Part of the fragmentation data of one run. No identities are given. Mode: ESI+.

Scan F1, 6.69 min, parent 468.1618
171.1459;12.2
213.1644;8.8
230.9608;12.0
233.0178;16.0
276.0336;14.2
306.0616;21.6
307.0628;65.8
308.0681;31.3
309.0531;18.9
312.0917;12.4
313.0887;12.2
317.0977;7.4
317.2052;8.8
333.1310;12.6
337.0250;6.3
339.0503;100.0
340.0574;59.2
341.0547;16.0
348.0797;9.0
356.0300;23.9
357.0433;6.1
368.2576;10.1
370.9040;11.2
371.1437;10.8
373.1687;10.6
381.0395;9.9
414.3596;10.4
431.1325;16.7
461.1353;5.0
465.2019;12.0
465.2449;47.7

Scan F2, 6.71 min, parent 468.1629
198.9727;13.5
229.0863;8.3
288.9655;6.0
295.1860;6.4
300.0521;14.1
306.0574;43.5
307.0646;9.2
317.1758;7.8
335.1837;9.6
338.0771;5.7
339.0511;100.0
340.0603;12.0
340.3963;8.7
351.9690;6.1
355.0840;14.7
356.0418;30.7
371.1911;5.5
384.2913;11.7
387.2298;9.0
393.1958;7.6
436.3040;6.9
450.3294;8.7
465.2492;11.7
466.2397;6.2

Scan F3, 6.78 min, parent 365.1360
177.9857;16.2
196.9428;8.7
202.0992;9.8
219.8663;10.8
228.1201;14.4
241.1524;9.6
243.0962;13.4
244.1003;7.3
274.9875;16.0
277.1161;5.6
281.1513;12.7
284.3036;10.8
285.2981;6.4
295.1952;11.6
327.1271;5.5
330.3136;7.3
331.2107;10.2
349.1710;5.2
365.1341;100.0

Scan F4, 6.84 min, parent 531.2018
216.1454;4.3
235.1274;7.3
251.1389;4.0
267.0904;10.4
268.0900;2.6
277.1620;4.4
285.0483;2.7
285.0978;28.4
291.1100;3.0
303.1065;11.3
311.2020;4.0
324.2328;9.1
331.1050;2.5
343.2631;3.5
351.2418;2.6
352.2259;3.4
367.1750;5.9
369.2105;3.7
370.2062;4.6
395.1458;2.5
399.1227;3.4
413.0291;3.0
413.1438;29.3
414.1492;8.2
431.1603;3.9
451.2103;4.6
451.3326;29.7
452.2409;3.7
452.3353;2.9
455.1784;2.8
463.7295;3.6
495.2274;75.2
496.2291;24.6
499.3064;2.7
528.3511;4.1
531.2045;100.0

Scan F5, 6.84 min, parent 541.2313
214.1355;4.1
255.0144;3.8
268.0889;3.0
285.1040;16.1
285.1315;4.1
286.1020;3.5
303.1168;4.1
306.1020;4.9
308.2282;2.8
319.1879;4.2
331.1140;6.6
340.1952;3.7
355.1170;4.0
356.6802;5.2
360.1077;4.7
365.1371;3.8
381.2665;6.7
385.1957;10.4
408.0489;3.0
413.1466;9.0
414.1560;2.5
415.1619;3.8
430.1641;3.2
432.0415;2.7
479.2611;25.2
480.2610;17.9
481.2671;7.4
482.2766;3.3
485.3042;3.6
495.2280;34.0
496.2249;9.9
497.2866;2.7
524.2351;3.0
538.1672;3.5
538.1919;3.2
541.2304;100.0

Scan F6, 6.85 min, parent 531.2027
174.1291;15.5
184.0719;5.6
203.0230;5.7
234.1596;5.0
265.1573;12.2
267.0882;25.6
268.1751;5.4
283.1476;5.3
285.0984;15.7
286.1107;5.2
303.1103;7.1
324.2337;8.3
351.1881;9.6
352.2193;5.2
365.1258;4.9
370.2268;4.5
371.2373;6.2
384.0420;5.4
400.1735;4.8
413.1438;30.1
413.1852;5.3
413.4100;6.9
414.1507;8.0
451.2157;7.2
451.3310;32.8
452.3332;12.3
469.1849;5.1
473.2622;5.9
487.3128;5.0
494.1319;5.2
495.2253;91.4
496.2312;23.9
497.2390;5.0
507.3434;4.8
513.3126;4.9
531.2057;100.0

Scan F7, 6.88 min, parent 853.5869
197.0900;2.2
197.1304;2.1
217.1337;2.0
239.1161;3.5
242.1642;2.9
305.1710;2.0
338.0803;4.1
385.1852;2.1
386.9679;2.7
390.2203;5.0
434.1321;4.4
438.2646;2.2
469.2806;3.0
480.3347;3.0
491.2660;2.1
524.9197;1.9
575.4954;2.5
576.5046;2.7
604.2512;2.0
620.3189;2.1
624.2662;2.2
644.0521;2.0
655.8494;2.0
669.4597;2.1
677.4342;2.0
696.4036;3.1
716.7114;2.1
764.1872;3.3
793.2468;2.1
795.0217;2.1
807.9932;6.9
809.0064;3.7
810.0055;2.3
814.8768;2.3
850.8661;2.7
853.5815;100.0

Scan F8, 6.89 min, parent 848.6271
184.0736;20.4
233.1312;22.1
291.2169;16.0
292.2244;14.2
309.9813;14.0
318.1709;14.0
340.1788;29.0
361.1584;18.2
367.2418;14.2
374.1998;13.8
374.9640;22.1
437.2360;17.4
455.2622;22.4
480.8052;18.9
483.2668;15.5
484.1393;13.8
488.9094;18.7
532.2053;21.1
549.1202;13.8
557.1485;19.7
595.3530;13.8
600.3515;14.2
624.6751;13.8
635.1723;28.5
635.2916;17.7
646.0726;14.2
667.0118;14.7
689.3171;22.4
696.9131;17.9
752.4431;20.4
773.4288;15.5
802.4227;19.4
807.9924;100.0
808.0420;38.8
808.9905;14.5
819.3329;14.7

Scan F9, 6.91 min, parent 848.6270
234.1243;20.4
234.1813;22.6
234.9878;27.7
289.1209;28.0
325.2007;28.3
329.1720;23.9
377.1569;25.0
399.2267;22.0
412.9241;17.4
417.0460;17.1
431.2257;24.7
440.7659;19.8
441.7039;17.7
447.2234;27.2
451.0850;18.2
460.1768;21.2
479.2526;34.5
480.2554;19.8
486.2931;25.8
487.2939;25.5
494.2704;17.9
495.0863;17.4
504.3442;17.9
521.2742;18.5
536.0980;17.7
586.3026;26.6
626.7348;23.6
671.4747;22.0
695.8455;19.0
696.2699;22.0
716.9945;23.4
788.4161;17.7
789.3698;22.8
808.0023;100.0
808.0705;17.4
820.4827;17.4

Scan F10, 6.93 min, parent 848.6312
176.1384;63.2
208.0986;53.7
217.0648;42.7
233.1722;86.8
242.1490;77.2
301.1949;62.5
305.0801;55.1
320.2219;47.1
336.1947;54.4
337.1930;54.4
341.2224;66.2
357.1559;48.5
390.2063;40.4
410.3162;43.4
486.1365;69.1
497.2804;100.0
523.3153;43.4
527.4117;52.2
575.5021;44.1
611.4513;56.6
642.3656;55.9
648.3815;67.6
682.2881;41.9
705.8124;46.3
727.1028;47.1
737.9496;50.7
748.3958;48.5
757.4200;45.6
758.3680;61.0
762.9886;49.3
769.9662;72.8
774.4772;53.7
776.3834;45.6
807.9933;86.0
809.0028;64.7
841.2454;42.7

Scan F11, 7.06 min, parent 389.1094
207.0353;8.9
207.0459;12.3
209.0135;8.1
223.0203;7.0
223.0632;29.2
223.2692;5.2
224.0549;11.7
225.0423;100.0
226.0464;39.8
227.0236;12.7
229.0222;15.6
244.8332;8.1
259.1102;9.9
275.1506;12.8
281.0530;34.6
282.0468;17.4
289.2498;14.6
293.0263;5.4
299.0591;42.4
300.0649;11.0
304.1264;15.3
306.1159;6.8
335.1830;10.4
351.1350;10.7
352.1762;8.3
355.1602;12.0
370.0815;10.7
381.1994;11.2
385.0049;15.1
386.3102;9.1
387.0834;7.0
387.2413;4.4

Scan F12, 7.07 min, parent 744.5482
184.0748;17.1
184.1215;14.1
249.1229;12.7
311.1205;15.1
319.2287;54.3
342.2158;20.0
342.6796;20.0
345.2080;13.7
404.1879;58.7
405.1841;69.0
406.2196;14.7
447.1314;13.7
448.1842;49.0
449.2140;12.7
449.3288;23.4
449.5196;13.5
452.9652;15.7
454.9926;16.5
467.3074;15.9
473.3806;13.7
481.2895;14.5
548.8226;13.7
565.2179;19.0
567.1945;20.2
603.5258;100.0
604.5290;71.8
605.5383;17.1
621.8557;14.1
651.0563;15.1
653.4041;17.3
671.3188;22.4
685.4307;13.3
699.3412;14.9
714.4441;18.5
714.9931;13.9
726.6309;18.7

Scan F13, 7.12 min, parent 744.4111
201.1380;2.6
212.0835;2.8
232.0444;2.7
255.2313;2.7
265.2525;2.9
306.2869;3.7
319.2203;18.1
320.2196;4.2
335.2051;2.5
382.2110;3.3
404.1858;100.0
405.1920;17.3
406.1917;6.1
422.2029;3.1
431.2242;2.4
439.2239;2.9
446.2671;3.1
448.1736;44.4
449.1764;17.6
449.2940;3.8
450.1729;7.5
450.2924;2.5
463.7163;2.7
471.1077;2.5
478.1477;2.5
494.1579;2.9
570.1782;2.6
576.5070;2.5
581.9460;3.0
601.5238;2.5
602.5310;2.8
603.5372;10.8
604.5230;6.1
605.5394;3.0
705.3915;3.4
742.3265;3.3

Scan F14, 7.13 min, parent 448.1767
184.0806;6.6
189.1446;6.7
193.1467;7.7
223.1481;7.8
232.0390;6.1
233.0455;11.4
247.2124;8.1
265.1337;9.9
267.1749;8.9
268.0876;6.4
279.2214;7.5
304.9013;7.5
318.0682;4.7
331.0426;6.5
335.1957;9.6
337.2077;9.8
353.2078;5.1
374.0557;5.4
384.0907;5.1
391.3615;4.0
393.1447;6.4
399.8336;8.4
404.1836;100.0
405.1819;14.2
406.1649;7.1
406.1951;12.8
408.8812;4.0
414.1798;6.9
428.2969;5.1
431.1335;3.8
439.1639;6.4
445.2454;7.0
446.0250;8.0
448.1816;11.1

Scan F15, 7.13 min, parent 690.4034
173.0806;17.5
193.1169;8.0
199.1725;5.3
211.1340;26.0
217.1069;19.6
218.1065;9.8
229.1465;7.9
255.1574;64.1
256.1634;10.6
265.1164;5.5
321.1787;6.1
335.1989;7.4
339.2101;6.5
345.1525;32.9
382.2086;5.5
383.2043;8.7
397.3069;5.5
401.2137;81.0
402.2246;7.0
403.2276;17.5
405.2416;12.2
435.6629;8.4
445.2423;51.7
446.2535;10.6
484.2979;6.8
555.2888;7.3
573.2896;22.7
581.5368;7.3
613.2196;6.4
615.2281;5.5
629.3467;21.3
630.3475;6.3
656.3855;5.5
673.3824;100.0
674.3830;22.4
675.3885;13.4

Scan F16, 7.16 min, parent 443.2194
179.1077;22.5
184.0574;15.0
186.0801;43.4
187.0868;17.3
191.1095;24.4
198.0549;22.1
201.1228;14.3
202.0681;29.2
207.1342;12.6
210.0570;48.1
217.1532;17.7
225.1730;14.0
229.0702;15.2
235.0318;19.5
239.1804;12.7
247.2048;12.7
251.2322;21.4
270.1982;14.2
272.0589;28.9
287.2051;31.0
289.2305;12.4
311.2477;14.0
317.2440;18.2
332.2975;12.9
378.2965;26.2
382.2035;61.2
386.8962;19.8
396.3164;17.2
409.3430;25.7
410.3539;20.0
414.3189;100.0
415.3272;57.9
416.3123;19.3
425.2986;14.9
427.3627;19.1
428.3763;21.6

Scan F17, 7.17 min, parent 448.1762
175.1147;6.8
179.0795;7.4
185.1956;7.7
186.1087;8.6
189.1255;7.4
206.1675;7.2
207.1324;6.4
215.1393;9.7
232.0508;12.4
241.1639;7.4
243.1766;14.1
251.1775;8.9
253.2170;6.3
256.1770;6.5
262.0964;7.9
269.1864;15.6
283.2009;7.5
284.0690;15.6
285.1843;7.5
285.2583;7.4
287.1988;15.7
288.2060;8.6
315.2305;8.3
331.1668;6.9
357.2007;6.2
381.1831;7.8
399.1959;7.4
404.1854;74.6
405.1899;20.8
406.1866;9.1
410.3502;7.9
413.3102;6.9
427.3475;15.6
428.3544;12.4
445.3741;8.4
448.1743;100.0

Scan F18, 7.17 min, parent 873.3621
404.1863;11.1
405.1910;4.3
448.1760;100.0
449.1779;26.9
450.1732;6.5

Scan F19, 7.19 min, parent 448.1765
173.0965;3.6
175.1098;12.2
187.0649;4.6
190.1880;3.6
191.1040;6.3
193.1249;3.7
226.1697;5.0
227.1425;5.4
232.0410;7.0
233.0428;3.7
239.1380;4.4
243.1687;4.6
251.1779;9.0
255.1689;7.2
267.2022;4.3
269.1870;4.7
280.2138;3.8
283.2166;4.7
284.0741;7.6
287.2058;16.7
307.1663;3.8
339.2446;4.0
344.2654;6.0
345.2710;3.6
358.1749;3.6
376.3296;3.8
393.3271;4.6
404.1855;63.2
405.1862;7.8
406.1843;8.0
409.3460;3.8
427.3537;3.8
428.3634;5.9
429.3619;3.5
446.3622;5.0
448.1771;100.0

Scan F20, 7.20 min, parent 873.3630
404.1858;18.5
405.1876;3.8
448.1757;100.0
449.1776;18.8
450.1768;6.6

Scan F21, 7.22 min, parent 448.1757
173.1345;5.1
179.0145;1.5
180.1749;2.8
186.1319;1.6
195.1333;2.7
199.1502;1.5
220.0083;1.4
229.1758;1.9
232.0383;9.9
234.0006;2.8
237.1702;2.3
249.1808;1.4
255.2055;2.0
256.2101;3.4
261.1837;1.8
280.2118;1.7
281.2208;1.8
289.2043;1.7
304.1156;1.6
320.2240;1.8
323.1377;2.3
327.2345;1.3
333.1362;1.7
344.4247;1.7
375.1929;1.8
387.0701;1.9
393.1978;1.6
396.1695;2.1
400.3274;1.7
404.1874;100.0
405.1896;15.8
406.1925;10.0
428.3577;2.5
438.1519;1.5
446.3558;2.0
448.1769;95.4

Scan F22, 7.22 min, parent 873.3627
404.1863;32.3
405.1879;5.9
406.1920;1.7
448.1753;100.0
449.1803;24.4
449.2734;1.0
450.1777;9.6

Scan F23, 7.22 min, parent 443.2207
184.0388;14.4
188.0919;17.1
198.0565;21.6
201.1224;20.2
209.1151;13.8
210.0580;65.6
211.0680;25.8
212.1257;10.6
213.1367;14.2
217.0327;11.7
227.1103;12.2
228.0674;15.0
229.0695;22.7
243.0310;11.2
244.1415;13.3
252.1815;12.2
255.2020;14.9
256.0645;11.8
265.2593;15.0
269.1948;15.8
272.0586;100.0
273.0645;13.4
284.0960;14.2
287.2116;12.6
288.2059;13.1
315.2269;11.5
316.1947;15.2
338.2990;11.8
380.8737;11.2
382.2051;50.2
396.3167;13.9
414.3168;15.7
415.3218;10.7
424.2904;11.0
428.3777;12.6
441.2715;13.9

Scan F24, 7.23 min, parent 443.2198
170.0665;14.1
173.0285;12.8
180.0902;14.1
184.0440;22.1
186.0762;13.8
189.0885;13.8
198.0613;17.1
210.0582;65.4
210.1201;13.9
228.0642;100.0
236.1333;13.8
236.1575;21.9
249.1664;13.8
254.1678;31.4
255.1321;20.8
260.1633;19.5
272.0604;83.3
273.0621;27.5
274.0667;12.8
298.1193;40.5
323.1928;15.1
323.2381;15.4
324.2748;20.6
324.3221;14.1
327.0423;18.6
339.1564;16.0
349.0921;16.7
376.1763;14.5
377.1493;20.8
382.2032;73.8
383.1986;14.1
396.3082;25.1
406.2913;17.5
424.2411;14.3
427.3459;15.2
441.2602;21.0

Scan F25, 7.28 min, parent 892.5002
240.1759;1.1
404.1834;4.2
448.1741;16.2
449.1815;4.4
467.3122;100.0
468.3162;26.3
469.3217;6.7
516.2506;1.1
793.9488;1.6

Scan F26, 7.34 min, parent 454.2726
200.0890;8.6
216.1527;7.6
239.1447;100.0
240.1487;20.6
241.8012;9.3
251.1001;8.6
265.1573;17.7
274.2549;9.3
278.8994;6.8
280.9941;17.2
284.1884;8.0
288.0427;13.3
293.2429;10.2
320.0753;7.8
339.1645;12.8
354.3058;12.9
358.1963;8.2
359.2060;6.6
362.2449;6.9
373.2287;10.9
376.1875;6.6
391.0582;12.8
397.2496;12.0
406.2246;9.3
433.1477;7.2
434.2299;7.2
435.2332;8.2
446.2808;9.3
451.3124;7.4
452.2970;7.8

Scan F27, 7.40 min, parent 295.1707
167.0486;7.3
211.1840;8.8
217.1560;7.5
225.0917;8.8
240.0480;5.6
267.0716;5.3
267.1689;6.9
282.1078;100.0

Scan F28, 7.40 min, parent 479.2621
183.0829;4.8
184.0910;14.2
188.1057;3.3
189.0528;64.1
190.0541;9.1
191.1045;4.0
205.0312;20.6
206.0338;12.6
213.0771;3.1
256.0090;5.7
263.1198;6.1
277.1596;3.8
286.0672;3.4
301.1595;21.7
304.9412;3.4
317.0069;3.2
317.1512;24.5
318.1610;27.8
319.1693;4.1
325.2159;7.0
335.1581;3.4
342.1771;3.7
350.1504;100.0
351.1567;17.0
351.3644;4.6
353.2282;4.6
354.2206;3.6
366.1294;15.8
367.1362;29.3
368.1352;3.2
369.1314;5.1
371.2182;5.8
372.2293;6.3
461.1730;3.4
477.4824;4.6
479.2628;54.2

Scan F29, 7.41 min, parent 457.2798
165.0422;3.0
167.0519;1.3
175.1136;1.3
179.0528;23.4
179.1439;1.7
180.0558;1.5
181.0744;1.8
183.0461;8.8
187.0710;1.4
187.1117;3.8
188.1122;2.0
190.1373;1.6
201.1300;1.4
203.1388;1.6
211.0344;2.2
217.1665;2.9
229.1582;4.9
239.1483;1.6
239.9904;1.7
243.1779;1.7
277.1622;100.0
278.1649;25.4
279.1610;3.8
295.1723;93.4
296.1762;21.2
297.1743;5.9
303.2265;1.7
306.9525;1.7
344.8075;1.7
356.2685;1.4
361.2190;1.8
367.3051;1.4
435.2166;2.1
438.2922;3.4
439.3084;1.7
455.3087;1.3

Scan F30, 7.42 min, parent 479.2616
183.0853;5.6
184.0930;7.2
185.0873;5.0
189.0515;70.7
190.0535;9.9
199.1104;4.0
203.9349;3.3
205.0278;32.9
206.0334;26.4
228.0986;3.6
235.1419;4.3
238.0273;19.3
277.1591;4.7
301.1611;27.6
302.1554;4.0
303.1402;4.7
304.0788;3.9
317.1509;24.4
318.1636;35.9
319.1696;21.0
320.1628;4.5
321.1573;4.2
337.1922;3.7
339.2878;3.4
350.1518;100.0
351.1601;15.8
351.2343;4.1
351.2809;3.3
352.1684;4.2
353.1496;3.4
363.1888;3.3
366.1286;11.5
367.1385;56.5
368.1562;14.2
427.2475;3.5
479.2656;49.4

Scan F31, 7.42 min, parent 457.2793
165.0410;2.2
167.0508;1.0
175.1074;1.3
175.1618;1.4
179.0528;19.0
180.0561;2.0
183.0469;2.1
188.1086;1.1
203.1385;2.4
217.1575;1.9
221.1014;1.0
229.1622;2.1
239.1404;1.1
244.1820;1.0
250.1573;1.3
274.2522;1.1
277.1610;82.7
278.1656;11.1
279.1628;4.1
295.1725;100.0
296.1756;13.4
297.1751;1.8
298.1750;1.1
438.3025;2.2

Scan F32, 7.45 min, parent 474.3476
176.1330;12.1
179.0530;15.1
189.0354;10.0
215.0723;12.4
216.1408;9.4
217.1537;12.4
225.1779;14.2
233.1751;7.2
238.1031;10.9
250.1703;8.4
277.1626;39.1
278.1639;8.0
279.0623;6.4
289.9166;7.1
291.1771;7.7
295.1726;100.0
296.1724;39.5
296.9068;7.8
297.1677;10.2
300.2065;12.0
302.1765;7.8
308.2223;6.7
309.2175;7.8
314.0318;8.4
322.2097;8.5
327.2079;7.9
357.8997;6.2
359.2900;11.6
369.2423;6.4
375.0789;6.7
397.2035;6.5
403.3153;8.4
419.1683;7.2
422.7376;8.8
429.7280;9.5
431.1308;7.3

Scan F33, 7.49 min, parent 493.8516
201.0872;28.7
230.1013;31.2
233.1780;36.0
251.1874;19.9
260.2065;25.0
273.2220;33.1
287.1462;43.4
311.2374;38.2
313.2078;37.9
314.1913;37.9
321.2079;33.8
323.2065;22.1
329.1867;26.5
334.2610;23.2
337.2010;21.3
339.1576;30.2
345.0529;24.3
347.2140;36.0
350.1460;21.0
371.2336;24.3
378.2285;20.2
379.1897;28.0
387.1261;20.2
389.2460;96.4
398.3132;23.5
398.8263;25.0
399.2008;27.2
413.3203;23.9
414.3279;24.3
435.2891;25.0
447.2881;100.0
457.2034;27.2
463.2581;24.6
478.3356;42.3
491.2122;26.8

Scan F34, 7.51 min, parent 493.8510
184.0725;34.0
187.1450;31.1
191.1419;36.1
210.1138;22.0
210.8537;46.1
239.1399;43.2
251.1336;23.2
255.0184;28.6
257.9656;29.5
261.1466;24.1
290.1774;32.4
291.2103;38.2
311.2004;33.2
317.1698;28.2
339.2175;29.9
351.9762;28.2
371.2433;28.6
382.7527;39.8
389.2434;34.9
390.2560;54.0
396.2128;20.3
413.3199;31.5
427.1955;29.5
430.3000;25.7
433.2118;41.9
439.1926;27.4
445.2901;29.9
447.2830;100.0
448.2914;19.9
475.8205;28.6
491.2436;21.6
491.2838;22.4
491.3429;36.1

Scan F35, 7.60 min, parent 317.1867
187.1481;37.8
197.1333;100.0
201.1604;28.4
215.1829;36.0
229.1552;44.6
235.1930;53.2
237.1482;38.7
242.1971;32.0
255.2080;22.1
257.2288;52.3
260.0151;40.1
260.0584;27.0
299.1231;32.4

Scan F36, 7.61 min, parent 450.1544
174.0352;12.7
189.1294;12.5
191.1336;13.7
198.0726;9.5
198.1032;14.9
199.1140;13.5
209.0761;11.7
223.1374;12.7
226.0992;10.4
227.1036;18.9
238.1726;15.6
240.1564;9.9
250.1654;9.7
257.2368;17.1
260.0147;64.6
261.0214;20.1
269.1477;20.1
269.1911;13.4
298.9790;8.7
300.0513;21.7
310.2314;10.9
316.0797;100.0
317.0918;15.9
322.1125;17.4
344.9757;17.2
356.1124;28.1
359.1896;10.5
389.2872;9.2
394.0926;61.4
395.0953;27.9
402.1556;10.2
434.2424;9.7
448.1809;15.2
448.2942;22.9
448.3845;11.7
450.1515;81.1

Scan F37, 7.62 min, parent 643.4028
225.0007;1.9
231.1386;2.3
237.2213;2.8
282.1650;2.6
315.1369;1.9
323.2771;2.8
340.2592;1.8
341.1789;47.7
342.1784;11.1
343.1841;1.8
343.2222;1.9
345.1914;2.3
345.4025;2.4
349.2788;2.2
359.1890;100.0
360.1934;13.3
360.2438;2.4
366.2834;2.2
369.3317;3.3
370.2837;2.7
377.2014;44.1
378.2002;14.3
385.3017;5.2
386.3111;5.8
394.3148;1.9
403.3288;3.1
404.3220;2.2
436.4007;2.2
472.3094;1.8
479.3257;1.8
502.2767;1.8
507.3345;2.1
548.9764;1.8
557.4242;2.3
601.3809;1.9
611.3223;2.0

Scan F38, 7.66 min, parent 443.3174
172.1149;19.7
213.1621;44.2
221.1263;91.1
222.1248;63.3
223.1097;37.4
227.1453;100.0
235.1493;45.6
253.1516;39.4
257.2241;49.0
262.1842;40.1
263.1827;42.2
274.1804;23.1
298.1700;50.3
303.1562;37.4
307.2485;40.1
317.2376;44.2
333.2571;62.6
337.2507;40.8
342.1875;32.7
344.2271;44.2
353.2548;50.3
355.2241;62.6
356.2436;55.1
359.1931;24.5
360.1999;32.7
366.2503;49.0
367.2818;55.8
381.3035;44.9
389.3222;34.0
404.9836;41.5
406.3111;33.3
439.1877;18.4

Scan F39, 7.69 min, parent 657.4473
245.2210;9.7
263.2463;11.3
271.1526;13.0
286.2269;10.3
287.0604;12.9
302.1418;12.9
303.1507;14.7
309.2770;29.9
325.2148;100.0
326.2150;28.3
335.2945;10.3
337.2796;8.4
341.0210;9.4
352.1840;8.7
355.2233;32.9
356.1476;7.6
357.1469;30.6
357.2416;12.7
359.3104;9.6
367.1708;14.3
375.1598;34.3
376.1693;7.6
377.1757;9.6
402.7467;16.2
403.3173;9.0
418.3362;10.4
421.2237;11.9
469.3189;8.6
479.3148;11.2
520.0928;10.7
557.0898;8.9
557.2674;8.3
586.3377;16.9
606.3080;8.3
637.6384;13.0
643.5993;14.2

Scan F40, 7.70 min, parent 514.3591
215.1702;11.3
234.1873;13.0
235.1751;13.4
241.9969;13.8
243.1303;22.9
250.9266;10.2
283.2598;14.7
285.1787;21.0
295.2151;12.3
313.1977;27.1
322.0933;16.7
327.2145;12.3
331.2067;27.9
332.2029;11.7
359.1898;10.2
369.2740;10.2
371.2369;38.1
372.2211;50.5
373.2261;10.6
383.1496;10.2
389.2536;100.0
399.1458;12.8
418.2291;15.8
422.2861;21.8
426.3133;12.5
445.2811;21.0
447.2923;29.4
448.3187;31.0
450.1976;11.7
496.4009;16.2
503.3253;21.9
505.3156;24.7
505.3459;24.7
511.3015;66.0
512.2035;12.1
512.3032;16.2

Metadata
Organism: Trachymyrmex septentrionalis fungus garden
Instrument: maXis
Study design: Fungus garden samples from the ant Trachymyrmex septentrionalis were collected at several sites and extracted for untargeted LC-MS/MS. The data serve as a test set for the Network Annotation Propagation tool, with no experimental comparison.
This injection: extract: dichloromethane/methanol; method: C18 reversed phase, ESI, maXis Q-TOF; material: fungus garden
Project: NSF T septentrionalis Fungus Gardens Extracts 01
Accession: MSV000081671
